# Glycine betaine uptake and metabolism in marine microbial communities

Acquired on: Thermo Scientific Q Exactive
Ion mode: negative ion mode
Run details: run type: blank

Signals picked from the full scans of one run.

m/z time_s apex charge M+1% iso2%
131.035 510 2.3e5 - - -
184.927 510 2.0e5 - - -
105.045 510 1.9e5 - - -
177.859 510 1.4e5 - - -
176.859 510 9.7e4 - - -
173.083 510 9.3e4 - - -
135.894 511 3.9e5 - - -
208.934 512 2.9e5 - - -
132.899 512 1.6e5 - - -
60.979 512 2.2e5 - - -
178.858 512 1.7e5 - - -
72.008 512 1.1e5 - - -
129.091 512 1.0e5 - - -
137.035 512 1.0e5 - - -
74.961 513 1.5e5 - - -
170.833 513 1.3e5 - - -
270.798 513 1.1e5 - - -
81.045 514 1.8e5 - - -
138.066 514 1.4e5 - - -
101.023 514 1.1e5 - - -
156.911 515 2.0e5 - - -
61.017 516 4.1e5 - - -
89.023 516 1.4e5 - - -
174.860 516 1.4e5 - - -
150.886 517 2.2e5 - - -
137.940 517 1.1e5 - - -
60.870 518 5.4e5 - - -
96.921 518 2.4e5 - - -
152.883 518 2.0e5 - - -
268.801 518 1.6e5 - - -
210.842 518 1.3e5 - - -
262.784 518 1.2e5 - - -
176.858 518 1.1e5 - - -
164.839 518 1.1e5 - - -
131.889 519 6.9e5 - - -
257.939 519 2.5e5 - - -
100.039 519 9.3e4 - - -
92.024 520 4.3e5 - - -
131.035 520 4.2e5 - - -
136.051 520 4.0e5 - - -
65.013 520 4.0e5 - - -
163.062 520 3.9e5 - - -
120.056 520 3.2e5 - - -
148.051 520 3.1e5 - - -
157.051 520 2.7e5 - - -
122.035 520 2.7e5 - - -
150.067 520 2.6e5 - - -
133.051 520 2.6e5 - - -
68.013 520 2.3e5 - - -
186.078 520 2.3e5 - - -
147.067 520 2.2e5 - - -
124.051 520 2.1e5 - - -
107.024 520 1.9e5 - - -
114.019 520 1.6e5 - - -
188.092 520 1.6e5 - - -
177.078 520 1.5e5 - - -
189.078 520 1.4e5 - - -
175.062 520 1.3e5 - - -
125.035 520 1.2e5 - - -
121.040 520 1.0e5 - - -
182.861 520 9.9e4 - - -
60.984 521 6.7e5 - - -
123.055 521 1.8e5 - - -
304.934 521 1.4e5 - - -
286.912 521 1.0e5 - - -
137.035 521 7.5e4 - - -
180.859 522 2.1e5 - - -
256.237 522 1.2e5 - - -
102.055 522 9.4e4 - - -
379.969 522 7.5e4 - - -
189.016 523 5.3e5 - - -
61.027 523 2.1e5 - - -
227.969 523 1.5e5 - - -
266.804 523 1.1e5 - - -
146.071 523 1.0e5 - - -
170.833 523 8.3e4 - - -
136.862 524 2.6e5 - - -
136.012 524 2.3e5 - - -
191.013 524 1.6e5 - - -
378.966 524 8.5e4 - - -
137.891 525 1.4e5 - - -
210.931 525 1.3e5 - - -
306.931 525 1.2e5 - - -
169.098 525 9.1e4 - - -
93.008 526 9.7e4 - - -
101.023 526 8.5e4 - - -
61.998 528 1.5e5 - - -
198.078 528 9.6e4 - - -
94.956 528 7.0e4 - - -
118.040 529 2.3e5 - - -
179.860 529 7.0e4 - - -
145.051 530 5.5e5 - - -
121.051 530 2.6e5 - - -
87.019 530 7.4e4 - - -
130.040 531 2.5e5 - - -
171.067 531 2.2e5 - - -
162.067 531 1.0e5 - - -
232.925 531 8.6e4 - - -
199.170 531 8.4e4 - - -
72.992 532 9.9e4 - - -
